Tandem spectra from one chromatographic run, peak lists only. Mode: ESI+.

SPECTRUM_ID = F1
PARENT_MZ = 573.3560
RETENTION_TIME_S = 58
"MZ","Rel. Int."
"101.072","3"
"101.109","2"
"187.225","1"
"230.247","21"
"231.251","17"
"331.125","1"
"387.198","1"
"388.195","2"
"413.174","1"
"453.096","1"
"453.228","3"
"453.276","1"
"491.210","2"
"491.298","4"
"513.282","7"
"531.225","2"
"537.437","2"
"555.366","8"
"555.444","4"
"556.407","2"
"556.439","1"
"573.361","100"
$$$$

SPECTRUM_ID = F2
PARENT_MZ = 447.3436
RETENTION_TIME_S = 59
"MZ","Rel. Int."
"57.069","2"
"59.061","4"
"127.115","3"
"149.024","3"
"175.016","4"
"175.147","3"
"185.133","3"
"263.197","2"
"303.229","4"
"305.246","2"
"313.255","5"
"327.269","2"
"331.130","19"
"364.981","4"
"365.136","73"
"387.187","10"
"387.325","7"
"401.341","8"
"411.325","22"
"429.337","27"
"447.346","100"
$$$$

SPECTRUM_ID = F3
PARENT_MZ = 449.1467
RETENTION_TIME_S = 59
"MZ","Rel. Int."
"74.097","3"
"81.074","2"
"149.130","5"
"159.117","2"
"161.130","2"
"163.014","9"
"169.080","4"
"191.143","4"
"260.993","4"
"277.214","3"
"293.246","2"
"303.234","2"
"317.247","8"
"337.021","25"
"376.262","6"
"385.344","2"
"389.270","4"
"389.340","25"
"393.085","100"
"403.357","19"
"413.336","27"
"413.351","13"
"431.350","45"
"449.151","82"
$$$$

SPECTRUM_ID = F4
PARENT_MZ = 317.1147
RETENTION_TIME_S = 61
"MZ","Rel. Int."
"55.056","4"
"57.071","2"
"67.056","1"
"69.071","4"
"71.048","1"
"72.089","2"
"95.087","2"
"98.104","3"
"98.977","3"
"98.984","2"
"122.105","4"
"129.066","3"
"147.115","3"
"148.121","3"
"168.948","2"
"176.145","3"
"196.919","2"
"212.234","1"
"213.241","4"
"214.949","4"
"245.222","1"
"246.232","5"
"254.252","2"
"256.963","41"
"264.240","8"
"274.975","10"
"282.251","38"
"299.195","1"
"299.216","3"
"299.261","4"
"300.223","13"
"300.261","38"
"317.114","100"
$$$$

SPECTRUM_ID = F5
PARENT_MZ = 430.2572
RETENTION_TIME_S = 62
"MZ","Rel. Int."
"59.065","3"
"88.112","100"
"175.146","3"
"189.164","2"
"311.294","16"
"333.281","3"
"333.302","3"
"342.208","3"
"357.151","5"
"412.322","7"
"413.201","5"
"413.229","5"
"413.256","3"
"430.259","41"
$$$$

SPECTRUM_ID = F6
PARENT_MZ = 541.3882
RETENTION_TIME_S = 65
"MZ","Rel. Int."
"104.107","4"
"104.994","1"
"146.982","3"
"262.980","2"
"301.139","2"
"317.209","1"
"358.251","1"
"481.231","3"
"481.263","2"
"482.235","32"
"523.388","2"
"541.383","100"
$$$$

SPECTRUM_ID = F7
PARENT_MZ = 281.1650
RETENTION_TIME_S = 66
"MZ","Rel. Int."
"55.059","2"
"57.071","6"
"57.080","3"
"67.055","3"
"81.070","4"
"95.085","3"
"121.028","8"
"122.030","3"
"123.032","5"
"123.115","3"
"147.118","3"
"149.023","58"
"150.025","86"
"151.027","100"
"151.109","2"
"155.140","3"
"189.160","3"
"206.094","2"
"207.089","8"
"263.205","4"
"263.236","5"
"281.163","9"
$$$$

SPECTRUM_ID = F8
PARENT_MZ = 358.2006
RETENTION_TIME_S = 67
"MZ","Rel. Int."
"57.070","2"
"59.063","6"
"67.058","3"
"81.071","2"
"85.035","7"
"91.057","6"
"93.075","3"
"98.979","14"
"133.101","5"
"149.023","13"
"165.159","6"
"174.064","2"
"196.944","3"
"197.083","3"
"205.085","10"
"214.954","7"
"253.141","2"
"255.122","7"
"256.964","100"
"274.976","30"
"281.209","10"
"281.244","5"
"291.234","5"
"292.986","6"
"298.162","6"
"298.248","5"
"309.203","2"
"309.237","21"
"313.141","15"
"313.161","3"
"341.094","83"
"341.269","7"
"358.199","52"
$$$$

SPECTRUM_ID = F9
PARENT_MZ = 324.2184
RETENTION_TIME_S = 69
"MZ","Rel. Int."
"88.113","14"
"149.022","100"
"205.086","33"
"223.094","6"
"279.159","69"
"307.176","7"
"307.259","10"
"324.218","58"
$$$$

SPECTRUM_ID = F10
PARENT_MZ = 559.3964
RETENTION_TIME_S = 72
"MZ","Rel. Int."
"86.097","1"
"104.106","1"
"162.955","5"
"331.130","5"
"338.278","1"
"387.192","9"
"473.266","5"
"499.223","5"
"500.225","28"
"541.387","2"
"559.396","100"
$$$$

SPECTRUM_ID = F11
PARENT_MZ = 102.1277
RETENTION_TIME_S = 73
"MZ","Rel. Int."
"58.068","6"
"60.046","94"
"60.083","37"
"74.100","2"
"84.083","2"
"102.129","100"
$$$$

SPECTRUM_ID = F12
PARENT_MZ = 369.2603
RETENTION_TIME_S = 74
"MZ","Rel. Int."
"81.071","2"
"93.068","1"
"95.085","1"
"100.073","1"
"123.119","3"
"125.098","3"
"133.100","2"
"145.103","1"
"273.254","1"
"291.264","2"
"309.283","5"
"310.272","8"
"327.071","3"
"333.283","2"
"351.289","3"
"351.310","1"
"369.261","100"
$$$$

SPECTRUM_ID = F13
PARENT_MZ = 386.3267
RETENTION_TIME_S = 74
"MZ","Rel. Int."
"60.083","1"
"60.093","1"
"85.030","13"
"88.110","1"
"88.117","2"
"91.051","1"
"144.103","3"
"305.284","1"
"327.082","4"
"327.257","12"
"331.126","3"
"333.279","3"
"351.288","2"
"369.126","9"
"369.303","3"
"386.326","100"
$$$$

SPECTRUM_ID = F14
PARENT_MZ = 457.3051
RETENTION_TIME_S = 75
"MZ","Rel. Int."
"59.063","23"
"133.100","2"
"337.208","9"
"374.948","7"
"404.319","10"
"421.362","21"
"439.322","5"
"439.365","21"
"440.341","11"
"457.309","100"
$$$$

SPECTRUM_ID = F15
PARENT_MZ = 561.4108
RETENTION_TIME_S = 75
"MZ","Rel. Int."
"104.107","1"
"105.116","1"
"164.960","1"
"289.170","1"
"339.255","2"
"395.103","5"
"451.159","8"
"467.276","1"
"501.204","1"
"501.282","1"
"502.222","18"
"543.401","2"
"551.318","1"
"559.510","2"
"559.620","2"
"561.412","100"
$$$$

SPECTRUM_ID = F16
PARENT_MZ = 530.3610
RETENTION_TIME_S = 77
"MZ","Rel. Int."
"81.068","4"
"83.084","1"
"88.113","20"
"97.102","2"
"111.118","1"
"131.083","2"
"135.118","1"
"146.977","2"
"184.072","3"
"184.078","3"
"192.955","1"
"197.155","2"
"233.164","2"
"245.225","5"
"263.238","3"
"281.248","17"
"299.260","13"
"317.268","10"
"361.277","3"
"389.267","6"
"389.298","2"
"455.181","1"
"455.196","2"
"471.240","11"
"477.399","3"
"479.190","12"
"497.210","1"
"513.422","3"
"520.339","13"
"530.359","100"
$$$$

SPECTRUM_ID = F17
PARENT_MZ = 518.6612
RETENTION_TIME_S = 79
"MZ","Rel. Int."
"104.110","15"
"159.066","16"
"184.072","100"
"381.299","25"
"455.189","21"
"455.326","28"
"456.191","35"
"459.238","80"
"483.380","43"
"500.307","7"
"500.373","7"
"501.321","22"
"501.388","33"
$$$$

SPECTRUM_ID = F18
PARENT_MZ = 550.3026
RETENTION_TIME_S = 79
"MZ","Rel. Int."
"86.095","6"
"104.108","28"
"119.083","3"
"125.000","10"
"131.007","6"
"146.978","4"
"161.021","5"
"166.059","3"
"184.074","49"
"185.074","2"
"203.004","2"
"203.012","4"
"258.116","3"
"262.082","10"
"264.896","4"
"265.108","4"
"319.198","3"
"361.274","3"
"367.283","6"
"447.244","19"
"491.273","100"
"507.242","8"
"515.396","5"
"520.765","4"
"533.248","14"
"533.376","4"
"542.320","5"
"544.342","5"
"548.576","5"
"550.306","85"
$$$$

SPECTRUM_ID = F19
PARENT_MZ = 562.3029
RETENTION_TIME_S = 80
"MZ","Rel. Int."
"88.114","1"
"104.107","11"
"184.071","3"
"203.008","3"
"262.081","14"
"286.934","1"
"319.202","12"
"331.126","7"
"343.190","7"
"452.166","5"
"489.255","3"
"502.265","3"
"506.248","6"
"507.239","3"
"558.292","1"
"562.304","100"
$$$$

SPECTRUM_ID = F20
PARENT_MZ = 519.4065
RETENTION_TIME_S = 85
"MZ","Rel. Int."
"86.096","3"
"146.981","31"
"147.984","3"
"184.072","10"
"258.251","2"
"313.274","12"
"314.277","38"
"459.248","17"
"460.253","100"
"483.382","2"
"501.394","9"
"502.330","6"
"517.659","2"
"519.403","10"
$$$$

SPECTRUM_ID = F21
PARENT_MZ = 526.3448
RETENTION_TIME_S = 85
"MZ","Rel. Int."
"104.107","4"
"131.008","1"
"161.018","3"
"287.254","1"
"337.271","3"
"343.282","1"
"354.278","1"
"385.274","8"
"423.247","3"
"425.156","1"
"467.274","34"
"483.238","1"
"508.282","6"
"526.347","100"
$$$$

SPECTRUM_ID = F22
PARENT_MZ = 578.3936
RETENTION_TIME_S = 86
"MZ","Rel. Int."
"104.107","3"
"184.072","12"
"451.165","2"
"459.248","4"
"502.328","6"
"518.320","11"
"520.339","100"
"578.390","15"
$$$$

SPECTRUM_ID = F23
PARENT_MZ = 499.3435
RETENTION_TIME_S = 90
"MZ","Rel. Int."
"86.096","1"
"104.105","1"
"125.000","2"
"126.003","1"
"127.001","1"
"184.073","27"
"185.076","20"
"186.077","23"
"187.081","6"
"314.278","1"
"315.270","2"
"373.971","1"
"443.177","1"
"481.339","8"
"497.739","1"
"499.348","100"
$$$$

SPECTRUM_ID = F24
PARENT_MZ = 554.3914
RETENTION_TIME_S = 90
"MZ","Rel. Int."
"184.072","36"
"478.331","4"
"496.339","100"
"537.412","2"
"554.393","14"
$$$$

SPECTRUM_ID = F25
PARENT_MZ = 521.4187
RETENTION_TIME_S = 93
"MZ","Rel. Int."
"86.098","2"
"104.108","12"
"105.111","4"
"111.046","2"
"124.999","3"
"129.055","2"
"184.073","57"
"185.076","15"
"223.169","2"
"245.225","2"
"263.237","2"
"314.279","2"
"375.363","3"
"391.357","5"
"405.375","2"
"457.402","2"
"461.254","5"
"462.257","18"
"467.389","6"
"485.400","8"
"503.333","19"
"503.410","18"
"519.670","2"
"521.420","100"
$$$$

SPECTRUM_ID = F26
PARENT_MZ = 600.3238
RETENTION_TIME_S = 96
"MZ","Rel. Int."
"104.107","85"
"105.111","18"
"313.275","3"
"437.203","25"
"459.249","46"
"518.322","100"
"540.305","12"
"583.442","3"
"600.324","63"
$$$$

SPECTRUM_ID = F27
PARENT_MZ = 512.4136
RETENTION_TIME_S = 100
"MZ","Rel. Int."
"89.060","6"
"133.085","8"
"135.116","2"
"177.112","4"
"184.072","8"
"185.076","2"
"221.135","2"
"235.166","2"
"317.259","1"
"327.202","16"
"367.356","2"
"431.387","3"
"435.381","2"
"441.375","10"
"459.385","15"
"470.184","2"
"477.395","24"
"494.325","2"
"494.398","3"
"495.398","69"
"512.415","100"
$$$$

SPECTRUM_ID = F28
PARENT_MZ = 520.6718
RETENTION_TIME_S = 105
"MZ","Rel. Int."
"86.097","4"
"104.108","22"
"105.111","5"
"124.998","3"
"146.980","7"
"184.073","73"
"314.278","4"
"315.281","7"
"460.253","20"
"461.254","100"
"478.330","3"
"485.404","3"
"496.334","3"
"502.331","30"
"502.401","6"
"503.412","5"
"518.319","4"
$$$$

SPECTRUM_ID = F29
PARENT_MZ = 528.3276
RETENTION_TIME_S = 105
"MZ","Rel. Int."
"86.096","3"
"104.107","21"
"161.018","3"
"162.944","2"
"184.072","2"
"240.099","3"
"289.268","2"
"313.275","3"
"316.947","1"
"321.210","2"
"339.289","10"
"345.299","3"
"387.289","6"
"419.260","2"
"425.263","6"
"431.189","3"
"457.204","3"
"469.290","72"
"478.260","2"
"478.328","7"
"498.785","5"
"499.288","3"
"504.277","2"
"504.348","6"
"510.297","4"
"526.620","2"
"526.663","2"
"528.326","100"
$$$$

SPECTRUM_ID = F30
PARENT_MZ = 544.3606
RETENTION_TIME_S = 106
"MZ","Rel. Int."
"104.107","13"
"146.981","7"
"339.290","10"
"441.238","2"
"485.265","100"
$$$$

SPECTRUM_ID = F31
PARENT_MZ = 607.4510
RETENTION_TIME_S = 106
"MZ","Rel. Int."
"71.075","1"
"86.097","14"
"104.106","1"
"184.072","1"
"198.089","1"
"339.288","1"
"485.265","3"
"495.744","1"
"522.353","1"
"536.371","6"
"544.338","1"
"547.297","1"
"547.361","1"
"571.441","1"
"607.444","100"
$$$$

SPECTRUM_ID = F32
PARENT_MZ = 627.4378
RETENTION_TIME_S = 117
"MZ","Rel. Int."
"104.107","4"
"104.119","1"
"105.111","2"
"301.140","1"
"325.211","27"
"447.274","1"
"463.220","2"
"464.222","3"
"485.260","2"
"486.270","4"
"510.359","5"
"545.341","15"
"567.323","2"
"610.474","1"
"625.433","1"
"627.444","100"
$$$$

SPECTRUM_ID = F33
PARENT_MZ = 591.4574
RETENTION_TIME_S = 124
"MZ","Rel. Int."
"104.106","1"
"184.074","1"
"277.212","1"
"311.219","2"
"319.211","1"
"339.251","5"
"463.345","1"
"463.370","1"
"473.267","1"
"474.268","6"
"511.274","1"
"531.203","1"
"531.341","1"
"531.405","1"
"532.267","1"
"533.340","12"
"545.453","1"
"555.447","3"
"556.443","2"
"559.397","2"
"561.311","1"
"573.365","1"
"573.454","6"
"574.451","3"
"589.555","1"
"591.460","100"
$$$$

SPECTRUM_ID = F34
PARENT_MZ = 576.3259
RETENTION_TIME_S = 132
"MZ","Rel. Int."
"88.114","11"
"104.108","5"
"167.104","3"
"184.071","7"
"279.231","6"
"280.235","12"
"291.231","4"
"296.245","6"
"303.181","3"
"374.349","9"
"390.347","4"
"404.361","6"
"413.289","5"
"428.368","4"
"448.345","3"
"453.186","4"
"459.246","13"
"460.212","4"
"461.372","7"
"462.369","12"
"474.196","5"
"499.279","3"
"516.309","3"
"516.343","20"
"517.237","6"
"518.325","41"
"531.277","3"
"535.180","3"
"535.368","5"
"540.445","12"
"544.403","12"
"546.340","4"
"558.422","3"
"558.464","74"
"559.471","6"
"576.322","100"
$$$$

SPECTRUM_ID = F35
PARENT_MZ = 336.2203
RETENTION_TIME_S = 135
"MZ","Rel. Int."
"295.193","100"
"313.205","41"
"331.216","6"
$$$$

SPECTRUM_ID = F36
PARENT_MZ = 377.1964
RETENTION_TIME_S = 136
"MZ","Rel. Int."
"256.962","5"
"295.194","100"
"313.205","39"
"317.184","4"
"331.214","6"
"336.188","2"
"336.221","8"
"354.233","5"
"377.197","47"
$$$$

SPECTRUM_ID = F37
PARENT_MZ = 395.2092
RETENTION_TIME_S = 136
"MZ","Rel. Int."
"83.087","7"
"153.021","13"
"155.015","17"
"155.036","7"
"156.977","17"
"158.994","23"
"165.019","3"
"170.996","7"
"173.014","14"
"184.984","11"
"195.127","30"
"196.130","15"
"197.080","11"
"269.102","4"
"279.196","5"
"295.195","21"
"296.194","28"
"313.168","100"
"313.207","57"
"323.223","24"
"331.179","21"
"335.188","71"
"345.285","15"
"354.193","42"
"354.241","20"
"363.254","5"
"363.288","41"
"372.206","21"
"377.302","16"
"377.339","63"
"378.330","60"
"395.215","59"
$$$$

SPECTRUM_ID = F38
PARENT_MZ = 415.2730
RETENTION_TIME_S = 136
"MZ","Rel. Int."
"295.195","100"
"313.205","41"
"331.217","6"
"355.217","11"
"355.253","7"
"373.230","4"
"373.264","3"
$$$$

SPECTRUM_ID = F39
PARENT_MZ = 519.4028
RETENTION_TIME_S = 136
"MZ","Rel. Int."
"104.105","1"
"105.111","1"
"146.981","2"
"195.095","1"
"231.211","1"
"237.148","1"
"239.161","9"
"268.145","1"
"299.198","1"
"303.230","2"
"313.281","1"
"314.277","4"
"331.303","2"
"369.279","3"
"382.300","1"
"385.304","1"
"405.295","2"
"405.372","1"
"437.375","1"
"455.382","1"
"459.202","11"
"459.250","4"
"459.282","1"
"459.307","1"
"459.376","1"
"460.251","27"
"465.366","1"
"465.380","1"
"475.379","9"
"483.385","4"
"484.375","1"
"484.398","1"
"501.394","4"
"501.421","1"
"502.394","3"
"519.404","100"
$$$$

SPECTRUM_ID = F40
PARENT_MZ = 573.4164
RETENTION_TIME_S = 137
"MZ","Rel. Int."
"217.051","1"
"279.056","1"
"279.237","1"
"293.212","1"
"311.297","1"
"385.354","1"
"387.321","1"
"445.325","1"
"453.184","11"
"471.195","8"
"487.283","1"
"489.207","1"
"513.227","1"
"513.325","6"
"531.332","1"
"537.424","1"
"541.389","1"
"555.351","1"
"555.391","1"
"555.436","7"
"573.417","100"
$$$$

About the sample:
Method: QTOF positive mode
Run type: pooled QC
Data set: Metabolomics Workbench ST000685 - GNPS - Lipidomics analysis for human liver cell lines
